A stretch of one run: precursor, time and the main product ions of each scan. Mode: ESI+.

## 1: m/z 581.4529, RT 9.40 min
strong (>30%): 579.4355 581.4525
medium (5-30%): 293.1972 295.2125 578.4264
weak (<5%): 121.0752 133.0779 147.0936 149.1107 161.1098 173.1112 309.2083 325.1695 325.2057

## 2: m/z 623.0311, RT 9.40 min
strong (>30%): 540.0040 623.0321
medium (5-30%): 331.9455 341.1998 351.9549 393.9623 413.9716 415.9651 455.9818 457.9799 475.9886 477.9849 541.0048 558.0145

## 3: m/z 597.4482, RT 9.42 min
strong (>30%): 597.4481
medium (5-30%): 339.1835 341.1996 595.4350
weak (<5%): 119.0599 159.0963 311.1854 340.1887 342.2039 343.2170 381.2323 467.3070 481.3245 594.4184

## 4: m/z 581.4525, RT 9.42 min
strong (>30%): 579.4366 581.4525
medium (5-30%): 293.1971 295.2125 578.4266
weak (<5%): 107.0584 119.0614 121.0766 135.0939 145.0786 149.1102 159.0949 309.2087 327.1843

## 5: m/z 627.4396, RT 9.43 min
strong (>30%): 341.1988 624.5211 627.4399
medium (5-30%): 84.9993 311.2106 315.1452 325.2021 342.2064 343.2136 357.1944 624.0311 625.4279 625.5229
weak (<5%): 121.0771

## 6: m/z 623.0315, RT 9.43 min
strong (>30%): 477.9860 540.0043 558.0153 623.0306
medium (5-30%): 331.9447 341.1995 351.9520 393.9633 413.9716 415.9661 455.9832 475.9883 541.0076 621.4509

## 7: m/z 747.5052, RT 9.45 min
strong (>30%): 184.0545 747.5038
medium (5-30%): 493.2736 495.2890
weak (<5%): 185.0582 311.2484 428.3690 494.2793 496.2914 497.2977 729.5098 744.5782 745.5141 745.5878

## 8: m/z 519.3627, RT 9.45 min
strong (>30%): 517.3822 519.3622
medium (5-30%): 407.2333 408.2388
weak (<5%): 107.0579 121.0760 137.0721 237.1337 280.2518 295.1010 351.1703 500.4805 501.4781

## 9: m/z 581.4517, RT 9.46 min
strong (>30%): 579.4371
medium (5-30%): 293.1972 578.4249 581.4500
weak (<5%): 121.0755 147.0943 149.1102 294.2011 295.2118 327.1827

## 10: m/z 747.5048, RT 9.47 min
strong (>30%): 184.0545 747.5045
medium (5-30%): 493.2748 495.2889 496.2919
weak (<5%): 104.0800 185.0573 311.2479 428.3681 494.2747 497.2979 729.5111 744.5809 745.5107

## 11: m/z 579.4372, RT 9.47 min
strong (>30%): 577.4237 579.4371
medium (5-30%): 293.1975 294.2015
weak (<5%): 107.0593 119.0598 121.0761 135.0922 145.0786 147.0945 149.1110 291.1828 295.2083 325.2062

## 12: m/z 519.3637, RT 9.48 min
strong (>30%): 517.3831
medium (5-30%): 237.1330 407.2335 519.3665
weak (<5%): 408.2343 475.3325 500.4823 501.4830 517.4594

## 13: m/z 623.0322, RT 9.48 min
strong (>30%): 477.9853 540.0037 623.0312
medium (5-30%): 331.9450 351.9524 355.1792 393.9643 413.9691 415.9653 455.9837 475.9888 541.0091 558.0156 621.4470

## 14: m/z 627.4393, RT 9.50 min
strong (>30%): 325.2044 341.1994 624.5208 627.4408
medium (5-30%): 84.9995 107.0596 311.2072 326.2069 327.2193 342.2028 357.1953 624.0374 625.4315 625.5235

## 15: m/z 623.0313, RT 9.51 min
strong (>30%): 477.9853 540.0037 558.0148 623.0308
medium (5-30%): 331.9435 341.1990 351.9502 393.9628 413.9722 415.9655 455.9827 475.9913 541.0077 621.4464

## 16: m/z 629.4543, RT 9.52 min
strong (>30%): 325.2035 627.4409 629.4538
medium (5-30%): 107.0589 145.0787 147.0943 159.0963 267.1970 326.2069 327.2192 341.2010 626.4374 626.5344 627.5358

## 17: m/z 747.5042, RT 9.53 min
strong (>30%): 747.5044
medium (5-30%): 184.0546 491.2580 497.3061
weak (<5%): 185.0577 313.2642 314.2682 428.3684 492.2619 493.2722 495.2922 498.3072 744.5806 745.5582

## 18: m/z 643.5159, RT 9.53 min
strong (>30%): 262.2395 264.2557 280.2515 500.4794 501.4835 502.4941 518.4894 519.4941 520.5038 640.4451 641.4636
medium (5-30%): 339.1843 503.4977 521.5084

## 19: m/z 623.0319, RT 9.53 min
strong (>30%): 477.9844 540.0033 623.0323
medium (5-30%): 84.9999 331.9431 341.1991 351.9507 393.9645 413.9684 415.9653 455.9836 475.9903 541.0052 558.0147

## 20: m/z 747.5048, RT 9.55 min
strong (>30%): 747.5046
medium (5-30%): 184.0545 491.2586 497.3057
weak (<5%): 185.0584 239.2229 313.2630 314.2667 428.3689 475.3223 492.2595 498.3095 499.3096 745.5095

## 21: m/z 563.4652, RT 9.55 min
strong (>30%): 313.2627
medium (5-30%): 95.0592 109.0748 121.0768 135.0940 147.0943 149.1092 159.0955 215.1638 233.1741 307.2171 314.2662 561.4058 561.4399

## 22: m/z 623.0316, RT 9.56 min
strong (>30%): 540.0033 623.0316
medium (5-30%): 84.9997 331.9434 393.9628 413.9702 415.9662 455.9832 475.9875 477.9861 541.0056 558.0145 621.4468
weak (<5%): 373.9573

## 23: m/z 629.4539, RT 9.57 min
strong (>30%): 325.2039 626.5348 627.4481 627.5381
medium (5-30%): 84.9999 287.1129 311.2110 315.1461 327.2201 341.1988 342.2041 357.1945 373.2274 626.4313

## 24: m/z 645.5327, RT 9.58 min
strong (>30%): 262.2401 264.2549 280.2509 500.4790 502.4958 503.4984 518.4893 520.5065 521.5088 643.4372
medium (5-30%): 265.2584 339.1846 501.4827 519.4943

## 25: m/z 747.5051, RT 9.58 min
strong (>30%): 184.0545 747.5037
medium (5-30%): 185.0582 428.3659 497.3060 744.5833
weak (<5%): 313.2622 397.3362 429.3718 491.2590 495.2877 744.5228 745.5184 745.5675

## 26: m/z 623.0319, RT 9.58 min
strong (>30%): 540.0037 623.0329
medium (5-30%): 85.0000 289.9323 331.9463 351.9521 393.9657 413.9709 415.9660 455.9827 475.9893 477.9860 541.0051 558.0171

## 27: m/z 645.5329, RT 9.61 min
strong (>30%): 264.2560 280.2513 500.4807 502.4959 503.4992 518.4904 520.5068 521.5103 643.4348
medium (5-30%): 262.2396 265.2593 501.4838 519.4953 642.4675

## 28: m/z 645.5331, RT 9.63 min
strong (>30%): 264.2552 280.2516 502.4947 503.4984 520.5059 521.5096
medium (5-30%): 262.2393 265.2579 500.4798 501.4843 518.4904 519.4934 642.4630 643.4394

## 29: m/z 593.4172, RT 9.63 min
strong (>30%): 593.4168
weak (<5%): 107.0584 133.0773 159.0954 161.1118 305.1982 335.1571 337.1671 338.1706 339.1841 340.1864 341.2000 590.4515 591.4082

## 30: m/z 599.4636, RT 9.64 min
strong (>30%): 597.4474 599.4626
medium (5-30%): 341.1993 343.2150 596.4338
weak (<5%): 147.0938 171.0975 173.1114 245.1359 342.2039 344.2193 345.2299 425.2605 579.4364

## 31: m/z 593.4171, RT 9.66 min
strong (>30%): 593.4169
weak (<5%): 337.1675 339.1847 591.4026

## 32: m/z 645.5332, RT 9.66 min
strong (>30%): 264.2556 280.2514 502.4952 503.4985 520.5062 521.5095
medium (5-30%): 262.2404 265.2585 356.1870 500.4798 504.5025 518.4907 643.4404 643.4841

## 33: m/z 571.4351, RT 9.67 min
strong (>30%): 107.0594 119.0610 121.0764 133.0780 149.0746 177.0723 223.1320 237.1483 251.1652 255.1604 269.1763 279.1627 297.1736 315.1848

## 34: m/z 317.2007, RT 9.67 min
strong (>30%): 93.0423 105.0436 119.0608 121.0782 131.0622 133.0768 145.0790 149.0738 157.0808 159.0969 161.0758 175.0923 177.0707 197.1144

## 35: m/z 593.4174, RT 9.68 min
strong (>30%): 593.4174
weak (<5%): 337.1681 338.1712 339.1837 591.4009

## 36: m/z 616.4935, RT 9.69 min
strong (>30%): 297.1741 301.1668 613.4465 613.5251 614.4530 616.4851
medium (5-30%): 119.0606 159.0956 177.0717 211.1315 269.1759 315.1833 359.2142 540.0079

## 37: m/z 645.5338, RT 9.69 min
strong (>30%): 264.2556 280.2508 502.4960 503.4987 520.5064 521.5093
medium (5-30%): 262.2403 265.2587 356.1873 500.4792 518.4907 522.5116 642.4658 643.4896

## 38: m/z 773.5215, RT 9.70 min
strong (>30%): 184.0546 773.5198
medium (5-30%): 185.0575 355.0634 497.3052
weak (<5%): 156.0796 299.0527 359.0215 498.3116 517.2746 672.4469 770.5497 771.5390 771.6010

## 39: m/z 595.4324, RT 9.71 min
strong (>30%): 593.4171 595.4323
medium (5-30%): 339.1832 341.1980 551.4057
weak (<5%): 283.1555 325.2037 337.1686 343.2119 499.3716 552.4097 565.4249 579.4368 592.4026

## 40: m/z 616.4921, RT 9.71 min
strong (>30%): 595.4297 613.4454 613.5242 614.4511
medium (5-30%): 125.0716 133.0767 145.0789 159.0970 299.1897 317.2004 357.1911 359.2143 540.0065 596.4375

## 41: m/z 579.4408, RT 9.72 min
strong (>30%): 577.4226 579.4377
medium (5-30%): 93.0422 119.0612 149.1107 159.0965 267.1985 285.2103 293.1998 325.2042 327.1859 477.3503 531.4355 576.4362

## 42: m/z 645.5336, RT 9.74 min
strong (>30%): 264.2555 280.2514 502.4956 503.4988 520.5059 521.5107
medium (5-30%): 262.2398 265.2580 349.2648 500.4814 504.5009 518.4906 642.4752 643.4899

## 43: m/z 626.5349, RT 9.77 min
strong (>30%): 623.0325 624.5202 626.5358
medium (5-30%): 84.9993 144.0792 297.1941 311.2125 325.2040 339.1835 341.2012 373.2256 541.0071 623.4593 624.0330

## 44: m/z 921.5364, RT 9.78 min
strong (>30%): 625.2210 626.2245 627.2198 643.2325
medium (5-30%): 593.1926 628.2246 642.2253 644.2328 645.2324 903.5242 904.5263 905.5240 921.5347
weak (<5%): 583.2144

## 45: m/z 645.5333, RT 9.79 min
strong (>30%): 264.2555 280.2513 502.4956 503.4989 520.5058 521.5092 643.4899
medium (5-30%): 262.2389 265.2576 500.4790 504.5006 518.4918 522.5106 642.4733

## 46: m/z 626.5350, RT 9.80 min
strong (>30%): 623.0336 624.5198 626.5349
medium (5-30%): 84.9991 297.1945 311.2106 341.1990 343.2151 623.4353 624.0318 624.4373
weak (<5%): 195.1570 369.1963 541.0081

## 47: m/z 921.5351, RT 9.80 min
strong (>30%): 625.2213 626.2232 627.2210 643.2328
medium (5-30%): 593.1938 628.2221 642.2238 644.2330 645.2297 903.5240 904.5274 921.5345
weak (<5%): 646.2366 905.5329

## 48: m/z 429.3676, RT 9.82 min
strong (>30%): 165.0706
medium (5-30%): 137.0731 149.0748 163.0908 166.0739 175.0932 177.0721 191.0882 205.1058 219.1230 429.3661
weak (<5%): 167.0492 187.0935 233.1370

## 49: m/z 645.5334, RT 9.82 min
strong (>30%): 264.2557 502.4950 503.4993 520.5064 521.5102
medium (5-30%): 265.2582 280.2512 281.2542 500.4820 504.5036 518.4926 522.5139 642.4794 643.4899

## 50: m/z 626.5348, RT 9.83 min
strong (>30%): 623.0337 623.4273 624.4340 624.5195 626.5346
medium (5-30%): 84.9998 297.1947 339.1844 341.2000 343.2144 357.1951 367.1810 541.0066 624.0344

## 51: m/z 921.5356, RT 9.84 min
strong (>30%): 625.2215 626.2245 627.2196 643.2322
medium (5-30%): 593.1944 628.2258 642.2219 644.2355 645.2280 903.5239 904.5222 905.5248 921.5366
weak (<5%): 583.2086

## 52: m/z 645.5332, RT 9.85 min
strong (>30%): 264.2557 280.2518 502.4949 503.4984 520.5059 521.5099
medium (5-30%): 262.2392 265.2588 281.2553 500.4794 504.5017 518.4906 522.5124 643.4890

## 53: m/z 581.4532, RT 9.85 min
strong (>30%): 581.4526
medium (5-30%): 325.2038 579.4371
weak (<5%): 107.0590 133.0777 145.0797 159.0956 173.1135 211.1319 267.1984 284.2258 285.2081 326.2090 540.4781

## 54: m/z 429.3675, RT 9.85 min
strong (>30%): 165.0707
medium (5-30%): 149.0750 163.0911 166.0738 175.0920 177.0712 187.0926 191.0876 205.1055 219.1233 233.1401 429.3664
weak (<5%): 137.0731 289.2059

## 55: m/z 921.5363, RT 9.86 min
strong (>30%): 625.2210 626.2258 627.2195 643.2314
medium (5-30%): 593.1929 628.2194 642.2249 644.2313 645.2300 646.2369 903.5255 904.5264 905.5248 921.5358

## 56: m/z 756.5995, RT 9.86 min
strong (>30%): 276.2565
medium (5-30%): 184.0550 259.2283 277.2598 279.0737 294.2679 300.2791 396.3430 558.5229 559.5255 560.5375 576.5326 577.5364 738.5923

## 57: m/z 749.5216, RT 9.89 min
strong (>30%): 184.0547 749.5208
medium (5-30%): 325.2038 493.2747 497.3053 581.4522 746.5653 747.5527
weak (<5%): 104.0802 185.0594 326.2114 498.3095 582.4566 688.5137

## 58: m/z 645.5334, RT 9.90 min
strong (>30%): 264.2559 280.2509 502.4958 503.4995 520.5059 521.5093
medium (5-30%): 265.2576 281.2552 339.1850 500.4778 504.5013 518.4922 522.5132 643.4880

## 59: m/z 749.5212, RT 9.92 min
strong (>30%): 749.5202
medium (5-30%): 184.0549 493.2755 497.3046
weak (<5%): 104.0809 239.2232 313.2637 314.2656 475.3217 494.2773 498.3068 499.3121 746.5638 747.5623

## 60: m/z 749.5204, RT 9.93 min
strong (>30%): 749.5203
medium (5-30%): 493.2737 497.3055 498.3091
weak (<5%): 184.0550 239.2226 309.2315 313.2641 314.2661 475.3245 494.2771 499.3113 746.5673 747.5596

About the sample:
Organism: Lobophytum sp.
MS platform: maXis
Run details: material: soft coral extract
Title: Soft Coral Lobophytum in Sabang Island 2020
